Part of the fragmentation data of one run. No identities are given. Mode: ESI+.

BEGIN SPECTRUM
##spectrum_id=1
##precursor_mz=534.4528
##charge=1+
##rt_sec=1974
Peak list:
186.0812 [36]
343.3031 [18]
448.9932 [43]
450.0488 [28]
453.1414 [21]
473.9781 [25]
475.1950 [82]
476.3595 [51]
477.2135 [57]
490.9073 [22]
498.4926 [17]
516.2788 [55]
517.3688 [100]
528.3826 [21]
END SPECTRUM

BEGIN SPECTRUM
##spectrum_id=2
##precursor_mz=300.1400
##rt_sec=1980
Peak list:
156.1155 [10]
200.2296 [39]
214.7765 [10]
240.0068 [32]
242.9315 [17]
245.1450 [100]
257.1541 [38]
258.3129 [23]
265.2954 [30]
271.0542 [7]
283.0032 [82]
283.7689 [10]
END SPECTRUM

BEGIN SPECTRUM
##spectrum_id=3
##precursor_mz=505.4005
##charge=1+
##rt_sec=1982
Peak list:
331.1582 [20]
363.1462 [23]
389.1888 [28]
405.3107 [23]
420.2153 [38]
420.9019 [24]
445.2764 [43]
446.2401 [32]
447.1841 [100]
448.2751 [22]
469.2578 [26]
487.2180 [73]
488.4257 [85]
497.0208 [72]
END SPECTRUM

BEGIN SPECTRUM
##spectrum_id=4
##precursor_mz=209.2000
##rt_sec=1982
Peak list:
69.0652 [3]
83.1023 [5]
121.1041 [2]
139.0697 [40]
148.9653 [100]
152.1580 [8]
165.2036 [2]
166.2024 [9]
167.0606 [54]
173.0962 [2]
182.2254 [60]
191.1222 [100]
192.1728 [4]
END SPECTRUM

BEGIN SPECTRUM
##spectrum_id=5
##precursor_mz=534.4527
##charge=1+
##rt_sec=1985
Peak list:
186.0530 [55]
418.3067 [29]
419.1320 [19]
449.1703 [78]
452.3447 [23]
461.2769 [20]
474.0437 [73]
475.1078 [53]
476.2541 [42]
477.0749 [66]
493.2235 [23]
498.4490 [35]
516.3217 [62]
517.3366 [100]
END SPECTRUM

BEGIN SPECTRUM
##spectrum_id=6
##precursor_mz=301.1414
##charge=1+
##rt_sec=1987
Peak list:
245.0795 [1]
301.1458 [100]
END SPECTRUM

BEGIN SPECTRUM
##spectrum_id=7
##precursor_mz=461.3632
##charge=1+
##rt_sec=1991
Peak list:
83.0750 [8]
85.0950 [40]
99.0429 [50]
113.0823 [7]
141.0405 [85]
149.0534 [11]
155.0992 [72]
288.2683 [8]
289.1130 [96]
303.0569 [100]
307.1550 [40]
321.1617 [32]
403.1196 [7]
443.1396 [8]
END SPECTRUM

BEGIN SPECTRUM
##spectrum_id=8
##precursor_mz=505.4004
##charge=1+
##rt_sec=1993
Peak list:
354.9794 [19]
389.0966 [28]
411.1533 [19]
420.2779 [33]
421.0815 [43]
437.7239 [24]
445.1961 [54]
446.2743 [43]
447.2369 [57]
447.9461 [26]
461.4279 [24]
487.4363 [100]
488.4412 [62]
496.9520 [70]
END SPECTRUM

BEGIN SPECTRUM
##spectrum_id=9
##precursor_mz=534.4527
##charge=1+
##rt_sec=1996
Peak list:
186.1050 [27]
409.1275 [19]
449.0395 [43]
452.2181 [18]
453.0721 [23]
474.3234 [32]
475.2496 [41]
476.3099 [37]
477.2358 [42]
498.2110 [20]
499.2558 [20]
516.4265 [62]
517.2798 [100]
525.4793 [25]
END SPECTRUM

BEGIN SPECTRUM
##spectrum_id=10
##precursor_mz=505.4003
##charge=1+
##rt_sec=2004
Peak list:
221.1819 [12]
252.9644 [21]
336.1928 [9]
387.1440 [12]
389.2090 [11]
428.4052 [10]
445.3636 [40]
446.3047 [35]
447.2501 [34]
448.0230 [16]
449.2353 [10]
487.3488 [66]
488.3769 [43]
497.0479 [100]
END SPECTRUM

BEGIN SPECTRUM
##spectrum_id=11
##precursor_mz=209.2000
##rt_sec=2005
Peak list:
110.1269 [2]
149.1030 [100]
152.1741 [7]
166.1545 [8]
167.0784 [52]
191.0284 [92]
END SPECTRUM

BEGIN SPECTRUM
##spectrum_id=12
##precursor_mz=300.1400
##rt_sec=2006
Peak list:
79.0105 [32]
168.0380 [12]
170.9940 [13]
183.1824 [21]
189.0509 [14]
193.1423 [24]
195.0492 [8]
209.0647 [19]
239.9735 [19]
241.1769 [30]
255.9323 [49]
263.9118 [15]
265.0067 [29]
283.2704 [100]
END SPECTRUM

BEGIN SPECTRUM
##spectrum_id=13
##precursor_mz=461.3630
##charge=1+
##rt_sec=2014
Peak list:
83.0481 [10]
85.0691 [45]
99.0387 [47]
141.0932 [86]
148.9521 [12]
155.0932 [65]
288.2715 [9]
289.1262 [100]
303.0632 [95]
307.1434 [41]
321.1783 [31]
401.1281 [7]
403.1095 [9]
443.3346 [10]
END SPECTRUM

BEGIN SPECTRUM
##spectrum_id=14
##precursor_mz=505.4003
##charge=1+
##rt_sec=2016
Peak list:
330.2723 [20]
384.8107 [25]
387.2029 [30]
420.0739 [19]
420.9363 [27]
445.2608 [31]
446.1567 [30]
447.1212 [100]
448.0701 [50]
469.1579 [28]
487.4297 [92]
488.2370 [67]
496.9226 [86]
497.6058 [48]
END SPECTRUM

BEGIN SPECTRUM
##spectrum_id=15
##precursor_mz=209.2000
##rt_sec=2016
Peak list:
100.1302 [12]
135.1261 [3]
139.1034 [39]
149.0024 [100]
151.1893 [4]
152.1245 [4]
153.1310 [11]
166.0904 [5]
167.0890 [65]
182.1800 [74]
189.9066 [3]
191.1275 [94]
END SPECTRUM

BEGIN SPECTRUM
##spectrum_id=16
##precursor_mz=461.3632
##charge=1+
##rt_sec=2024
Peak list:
83.0838 [8]
85.0946 [37]
99.0856 [46]
113.1350 [7]
141.1022 [80]
148.9677 [9]
155.0790 [59]
289.0891 [100]
303.1613 [77]
307.1725 [43]
321.1957 [28]
401.1497 [5]
403.1406 [11]
443.2311 [9]
END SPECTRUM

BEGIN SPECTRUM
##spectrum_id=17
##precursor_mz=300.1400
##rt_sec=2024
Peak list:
154.1503 [33]
158.0343 [9]
168.1298 [100]
198.9440 [10]
227.9524 [10]
236.2783 [24]
240.2828 [47]
241.1907 [17]
242.1932 [24]
245.1653 [56]
255.3195 [29]
258.1924 [8]
282.2395 [15]
283.3045 [45]
END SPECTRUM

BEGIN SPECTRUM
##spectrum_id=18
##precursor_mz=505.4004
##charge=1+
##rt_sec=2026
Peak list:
276.8648 [19]
329.3077 [25]
420.1879 [35]
420.8539 [34]
438.0539 [20]
445.3439 [56]
446.1847 [48]
447.2858 [70]
448.2291 [19]
469.2922 [24]
477.4359 [25]
487.3401 [100]
488.4223 [87]
496.9313 [73]
END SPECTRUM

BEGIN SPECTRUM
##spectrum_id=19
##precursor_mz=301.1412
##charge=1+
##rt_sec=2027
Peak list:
240.9715 [1]
245.0802 [1]
301.1455 [100]
END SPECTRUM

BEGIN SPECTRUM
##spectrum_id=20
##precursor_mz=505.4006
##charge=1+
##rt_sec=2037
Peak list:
253.1372 [40]
303.1780 [21]
375.2266 [19]
387.0894 [29]
419.9729 [42]
420.9152 [70]
423.0007 [34]
429.0641 [19]
445.3120 [83]
446.2729 [37]
447.0921 [58]
487.3398 [100]
488.2399 [57]
497.0912 [93]
END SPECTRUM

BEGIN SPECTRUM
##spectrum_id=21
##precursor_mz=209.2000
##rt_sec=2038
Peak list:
139.1664 [40]
149.0454 [99]
151.1915 [6]
152.1413 [2]
167.0968 [46]
168.0133 [3]
191.0498 [100]
END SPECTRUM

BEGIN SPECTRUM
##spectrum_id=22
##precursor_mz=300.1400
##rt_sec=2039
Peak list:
114.0831 [13]
171.2088 [11]
181.1505 [16]
188.0992 [16]
218.8460 [21]
225.9641 [11]
240.1642 [50]
241.1811 [12]
245.0896 [100]
258.1704 [11]
259.0040 [15]
264.9270 [24]
270.0706 [12]
283.2955 [30]
END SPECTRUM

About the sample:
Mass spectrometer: LTQ Velos ETD
This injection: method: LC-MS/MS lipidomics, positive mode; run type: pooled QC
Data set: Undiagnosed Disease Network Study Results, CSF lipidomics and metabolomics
